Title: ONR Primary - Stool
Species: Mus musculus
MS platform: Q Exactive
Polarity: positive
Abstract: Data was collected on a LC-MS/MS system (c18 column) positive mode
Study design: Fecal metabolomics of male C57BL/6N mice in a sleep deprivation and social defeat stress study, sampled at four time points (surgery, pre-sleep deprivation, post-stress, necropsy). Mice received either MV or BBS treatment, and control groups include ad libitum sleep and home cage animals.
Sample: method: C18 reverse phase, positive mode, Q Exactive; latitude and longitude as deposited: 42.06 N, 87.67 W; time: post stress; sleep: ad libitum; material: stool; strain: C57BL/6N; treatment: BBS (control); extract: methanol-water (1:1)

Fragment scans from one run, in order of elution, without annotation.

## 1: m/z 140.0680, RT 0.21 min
140.068 <999>
118.035 <175>
117.967 <33>
116.972 <150>
116.966 <675>
115.970 <19>
114.089 <76>
100.024 <548>
98.956 <47>
82.014 <101>
80.945 <177>
75.100 <18>
74.097 <737>
67.935 <30>
57.935 <50>
56.965 <22>

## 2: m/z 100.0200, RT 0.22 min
95.019 <89>
83.014 <45>
82.014 <999>
78.009 <26>
77.008 <533>
59.999 <38>
59.941 <64>
58.998 <699>
58.933 <34>
57.935 <26>

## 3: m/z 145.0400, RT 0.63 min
122.019 <999>
121.966 <62>
116.049 <35>
102.970 <21>
99.044 <33>
98.096 <46>
97.008 <76>
84.960 <212>

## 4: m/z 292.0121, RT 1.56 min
288.976 <51>
282.028 <999>
264.017 <399>
238.038 <95>
236.022 <106>
188.070 <96>
185.913 <56>
59.066 <42>

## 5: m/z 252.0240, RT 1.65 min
252.024 <999>
234.094 <96>
233.092 <413>
207.076 <315>
138.918 <42>
138.105 <51>
98.102 <44>
59.940 <42>

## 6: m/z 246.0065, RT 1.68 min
238.038 <238>
236.023 <98>
224.022 <22>
220.028 <195>
210.044 <44>
206.012 <46>
202.017 <27>
184.076 <24>
87.100 <111>
86.096 <999>
85.028 <26>
69.070 <41>
56.965 <29>

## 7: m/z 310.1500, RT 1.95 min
310.146 <999>
146.027 <766>
141.966 <55>
125.896 <53>
123.005 <51>
122.924 <55>
100.022 <118>
70.066 <56>
63.886 <49>

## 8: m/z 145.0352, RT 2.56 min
122.019 <999>
121.966 <57>
117.070 <49>
104.009 <24>
102.970 <31>
97.007 <76>
84.960 <188>
78.997 <26>

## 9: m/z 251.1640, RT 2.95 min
251.162 <999>
233.154 <687>
215.143 <398>
205.159 <313>
191.143 <603>
187.148 <406>
179.106 <830>
173.133 <376>
163.148 <307>
150.128 <412>
145.101 <384>
135.080 <927>
123.080 <401>
121.065 <325>
107.085 <548>
95.085 <353>
93.070 <356>
81.070 <511>

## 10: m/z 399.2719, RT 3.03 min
399.272 <999>
315.792 <15>
259.081 <14>
218.831 <13>
187.107 <21>
97.863 <11>
88.094 <12>
86.096 <12>
84.081 <29>
72.081 <22>
70.065 <28>
69.100 <12>

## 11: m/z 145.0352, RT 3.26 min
145.035 <25>
122.019 <999>
121.966 <69>
117.070 <73>
115.054 <25>
105.070 <22>
105.033 <33>
104.008 <25>
102.970 <29>
97.008 <88>
84.960 <182>
78.997 <22>

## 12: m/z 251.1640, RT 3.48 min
251.162 <999>
233.153 <579>
215.144 <191>
205.159 <328>
187.148 <411>
147.117 <177>
145.102 <182>
131.086 <410>
125.096 <292>
121.065 <194>
109.101 <355>
107.086 <177>
95.085 <315>
95.049 <281>
93.070 <243>
81.070 <285>
81.034 <406>
67.055 <277>

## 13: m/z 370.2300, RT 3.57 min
370.228 <999>
353.249 <70>
351.216 <20>
258.945 <22>
235.149 <19>
198.780 <21>
197.132 <18>
143.833 <20>
133.101 <25>
131.853 <20>
107.085 <27>
105.069 <24>
84.081 <27>

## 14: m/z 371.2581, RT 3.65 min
354.250 <144>
353.247 <999>
335.237 <260>
317.227 <136>
227.143 <117>
225.163 <125>
211.148 <238>
197.132 <116>
183.117 <130>
171.117 <123>
159.117 <202>
157.101 <198>
145.101 <169>
123.080 <214>
107.085 <171>
105.070 <115>
95.085 <243>
81.070 <164>

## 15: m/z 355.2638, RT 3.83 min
355.264 <999>
239.260 <64>
213.165 <79>
185.133 <79>
171.117 <70>
133.102 <73>
131.086 <70>
125.894 <61>
121.102 <87>
119.086 <99>
109.102 <74>
107.086 <92>
105.070 <77>
95.086 <137>
93.070 <138>
84.081 <73>
81.070 <139>
55.055 <66>

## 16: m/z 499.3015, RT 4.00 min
499.304 <999>
420.182 <73>
160.935 <73>
156.077 <88>
126.022 <76>
110.071 <128>
100.963 <69>
84.081 <160>
53.955 <45>

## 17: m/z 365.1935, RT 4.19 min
365.194 <999>
347.187 <83>
171.117 <51>
167.903 <52>
159.117 <73>
145.100 <66>
119.085 <67>
105.070 <56>
97.102 <53>
81.070 <79>
72.081 <86>
70.066 <45>

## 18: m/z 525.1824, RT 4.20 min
525.183 <261>
507.168 <29>
463.236 <29>
446.228 <176>
445.225 <999>
428.218 <119>
427.215 <790>
425.241 <25>
409.202 <151>
129.887 <20>
110.071 <34>
89.061 <21>
88.039 <29>

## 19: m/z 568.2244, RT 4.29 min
545.210 <182>
528.203 <121>
527.199 <999>
513.809 <29>
513.464 <32>
509.188 <167>
491.177 <55>
465.252 <62>
447.240 <550>
429.232 <636>
412.225 <103>
411.221 <847>
393.211 <343>
352.104 <26>
290.184 <30>
150.087 <27>
105.070 <31>
81.070 <35>

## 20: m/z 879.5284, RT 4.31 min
409.419 <25>
374.279 <34>
373.274 <458>
356.268 <160>
355.263 <999>
337.254 <29>
319.244 <26>
297.310 <21>
259.171 <29>
227.180 <29>
199.149 <27>
167.106 <22>
145.101 <22>
105.070 <24>
87.120 <21>

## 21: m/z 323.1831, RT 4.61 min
323.182 <999>
300.062 <210>
299.060 <94>
249.025 <64>
133.100 <60>
125.096 <56>
123.080 <67>
109.101 <60>
109.064 <57>
107.085 <113>
95.085 <86>
81.070 <208>

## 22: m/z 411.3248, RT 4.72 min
411.330 <999>
393.317 <252>
257.189 <312>
175.148 <305>
173.133 <277>
161.132 <408>
159.117 <440>
149.132 <305>
147.116 <327>
145.101 <339>
133.101 <275>
121.101 <374>
119.085 <377>
107.085 <469>
105.070 <303>
95.085 <488>
93.070 <312>
81.070 <401>

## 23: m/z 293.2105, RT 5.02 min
293.208 <999>
275.202 <518>
163.112 <149>
151.112 <966>
149.096 <270>
137.096 <140>
133.101 <150>
121.101 <140>
119.085 <127>
107.085 <136>
99.080 <142>
95.085 <478>
95.049 <503>
93.070 <307>
91.054 <124>
81.070 <397>
79.054 <125>
67.055 <415>

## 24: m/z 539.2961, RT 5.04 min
539.297 <999>
497.327 <124>
300.344 <51>
249.782 <52>
247.798 <49>
226.851 <52>
197.877 <51>
167.909 <51>
140.124 <60>
67.055 <50>

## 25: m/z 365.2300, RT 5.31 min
365.228 <999>
349.368 <80>
340.923 <74>
290.695 <92>
163.102 <73>
159.117 <91>
147.114 <68>
135.116 <107>
117.905 <78>
109.101 <106>
107.085 <104>
95.086 <97>
90.092 <65>
67.055 <88>

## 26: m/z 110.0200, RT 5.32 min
97.009 <43>
96.009 <87>
90.948 <32>
88.004 <73>
87.004 <999>
81.070 <48>
77.999 <129>
72.937 <31>
67.055 <166>
55.055 <25>

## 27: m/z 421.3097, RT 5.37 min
421.307 <999>
201.164 <453>
199.148 <369>
187.148 <660>
185.132 <410>
175.148 <368>
173.133 <415>
161.132 <276>
159.117 <335>
147.116 <312>
145.101 <461>
133.101 <306>
121.101 <336>
119.085 <418>
109.101 <287>
107.085 <358>
95.086 <448>
81.070 <271>

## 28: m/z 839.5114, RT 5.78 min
594.059 <33>
536.591 <31>
447.217 <111>
430.213 <67>
429.208 <758>
427.194 <125>
412.200 <134>
411.197 <999>
409.183 <147>
407.169 <42>
303.273 <27>

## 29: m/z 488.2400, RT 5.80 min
447.200 <28>
446.207 <33>
312.958 <25>
279.072 <25>
159.103 <26>
120.089 <132>
119.085 <999>
96.922 <27>
81.070 <25>
68.048 <23>

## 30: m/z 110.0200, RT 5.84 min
97.010 <41>
96.009 <75>
90.948 <28>
88.004 <83>
87.004 <999>
86.006 <26>
77.999 <131>
72.937 <36>
67.055 <54>

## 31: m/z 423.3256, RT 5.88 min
203.180 <489>
201.164 <620>
189.164 <754>
187.148 <586>
175.148 <620>
173.132 <465>
161.132 <484>
149.132 <468>
147.117 <529>
145.101 <625>
135.116 <524>
133.101 <511>
121.101 <794>
119.086 <546>
109.101 <845>
107.085 <593>
95.086 <999>
81.070 <581>

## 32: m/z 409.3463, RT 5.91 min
409.351 <999>
203.179 <427>
201.163 <516>
189.163 <457>
177.164 <467>
175.148 <407>
161.133 <385>
147.117 <446>
145.101 <622>
135.117 <384>
133.101 <513>
123.117 <396>
121.101 <490>
119.085 <734>
109.101 <656>
107.086 <650>
95.085 <822>
81.070 <640>

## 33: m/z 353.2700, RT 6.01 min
353.266 <999>
277.259 <18>
193.016 <17>
121.101 <17>
119.086 <16>
107.085 <19>
95.086 <24>
62.054 <14>

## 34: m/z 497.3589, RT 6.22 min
480.319 <551>
479.314 <999>
396.943 <452>
184.074 <564>
154.137 <516>
151.151 <433>
128.995 <388>
124.039 <579>
70.090 <376>
56.967 <405>

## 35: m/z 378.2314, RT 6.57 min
378.231 <27>
356.218 <22>
355.215 <420>
338.206 <92>
337.204 <999>
337.111 <29>
320.198 <28>
319.194 <353>
261.102 <94>
243.090 <227>
225.080 <24>

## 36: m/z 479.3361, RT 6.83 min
479.336 <999>
376.061 <58>
331.377 <61>
115.037 <438>

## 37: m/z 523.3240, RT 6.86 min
487.716 <53>
482.332 <640>
481.329 <999>
455.314 <184>
268.323 <45>
219.809 <53>
184.073 <51>
173.098 <41>
59.902 <36>

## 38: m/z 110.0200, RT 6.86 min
97.009 <38>
96.009 <86>
90.948 <29>
88.004 <55>
87.004 <999>
77.999 <132>
72.937 <30>
67.054 <36>

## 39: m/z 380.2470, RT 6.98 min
380.248 <35>
375.243 <37>
358.235 <46>
357.231 <433>
356.195 <42>
340.225 <86>
339.221 <999>
338.187 <59>
322.213 <39>
321.210 <487>

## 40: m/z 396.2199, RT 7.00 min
356.198 <48>
355.193 <484>
354.130 <38>
353.177 <45>
338.186 <57>
337.182 <999>
337.145 <62>
335.166 <362>
333.152 <37>
275.329 <46>
196.983 <35>
169.025 <72>
113.000 <164>
98.949 <33>

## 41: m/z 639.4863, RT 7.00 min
639.482 <84>
603.580 <42>
493.354 <43>
357.230 <582>
355.244 <59>
339.221 <999>
321.209 <382>
279.298 <45>
64.092 <34>

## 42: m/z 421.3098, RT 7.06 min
421.306 <999>
211.148 <126>
201.164 <168>
199.148 <156>
187.148 <317>
185.133 <268>
183.116 <275>
173.133 <444>
171.117 <126>
161.132 <132>
159.117 <141>
145.101 <351>
135.117 <165>
121.101 <144>
119.085 <391>
109.101 <345>
107.086 <275>
95.085 <315>

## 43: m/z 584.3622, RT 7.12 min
584.364 <31>
579.358 <40>
562.351 <102>
561.346 <999>
543.331 <193>
485.749 <27>
308.179 <28>
260.921 <26>
84.960 <102>
63.046 <20>

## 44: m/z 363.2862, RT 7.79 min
363.286 <999>
317.200 <121>
299.189 <139>
149.065 <69>
149.051 <57>

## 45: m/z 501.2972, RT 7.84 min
501.295 <999>
456.098 <44>
85.046 <38>
50.923 <39>

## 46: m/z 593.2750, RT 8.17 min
593.275 <999>
576.089 <71>
533.253 <342>
447.480 <79>
249.295 <75>
151.888 <72>
105.994 <65>

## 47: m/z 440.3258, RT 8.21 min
440.325 <999>
397.064 <29>
305.281 <55>
208.968 <30>
160.050 <30>
158.034 <173>

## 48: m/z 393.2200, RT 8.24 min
352.192 <46>
347.188 <417>
330.179 <62>
329.177 <999>
327.161 <148>
311.166 <259>
309.150 <347>
307.134 <202>
152.037 <38>
147.091 <32>
104.119 <34>

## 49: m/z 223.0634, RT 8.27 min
223.064 <999>
209.011 <65>
207.033 <158>
194.122 <40>
177.956 <71>
172.879 <41>
155.975 <74>
142.155 <37>
95.086 <45>
91.058 <59>
71.935 <32>
65.039 <31>
55.014 <30>

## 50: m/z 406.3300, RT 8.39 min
406.329 <894>
361.326 <105>
360.323 <999>
215.180 <21>
201.164 <95>
187.147 <22>
177.163 <27>
159.117 <25>
145.101 <23>
121.101 <22>
109.101 <22>
107.085 <25>

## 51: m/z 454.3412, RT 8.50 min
454.341 <999>
305.281 <44>
213.089 <21>
172.049 <142>
133.045 <20>
121.011 <18>

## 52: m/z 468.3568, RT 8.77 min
468.357 <999>
305.280 <50>
187.037 <23>
186.065 <103>
119.061 <11>

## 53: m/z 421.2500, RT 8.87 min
380.224 <32>
375.220 <282>
358.213 <43>
357.208 <999>
355.193 <115>
339.198 <270>
337.182 <231>
335.166 <166>
165.187 <24>
92.127 <21>

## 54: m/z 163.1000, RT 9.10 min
163.098 <341>
154.990 <32>
133.953 <40>
131.974 <399>
125.961 <25>
122.071 <25>
115.943 <28>
113.964 <999>
112.967 <24>
107.950 <20>
90.948 <128>
89.940 <27>
72.937 <332>
71.930 <40>
55.935 <27>

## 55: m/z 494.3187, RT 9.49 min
477.519 <76>
460.718 <81>
421.228 <238>
365.167 <999>
309.105 <733>
253.042 <977>
107.850 <64>
61.900 <48>
61.893 <67>
57.070 <265>

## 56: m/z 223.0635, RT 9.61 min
223.064 <999>
168.670 <534>
154.324 <510>
110.631 <493>
93.757 <556>
76.066 <541>
70.481 <494>
62.703 <552>
52.574 <450>

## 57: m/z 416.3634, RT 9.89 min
416.364 <448>
241.190 <70>
191.107 <248>
177.091 <108>
151.075 <999>
150.068 <262>
104.850 <55>
62.913 <57>
52.994 <43>

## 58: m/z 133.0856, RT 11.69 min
133.085 <118>
123.964 <240>
98.007 <334>
89.060 <999>
89.002 <539>
87.965 <56>
84.946 <65>
64.928 <243>
59.931 <75>
56.035 <57>

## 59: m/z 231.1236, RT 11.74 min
231.121 <999>
214.908 <38>
213.115 <40>
190.098 <237>
189.114 <454>
186.102 <47>
184.113 <35>
172.087 <44>
162.091 <38>
150.077 <140>
150.066 <213>
149.083 <236>
149.071 <211>
148.087 <562>
124.086 <38>
109.145 <38>
107.060 <87>
57.058 <31>

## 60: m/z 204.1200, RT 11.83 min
187.098 <28>
163.098 <34>
154.990 <95>
131.974 <389>
130.977 <33>
122.071 <44>
113.964 <999>
112.967 <95>
90.948 <22>
72.937 <73>

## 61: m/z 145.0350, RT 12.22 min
145.034 <22>
122.019 <999>
121.966 <287>
104.008 <28>
103.955 <24>
102.970 <29>
97.007 <79>
84.960 <156>
78.997 <23>
62.929 <55>
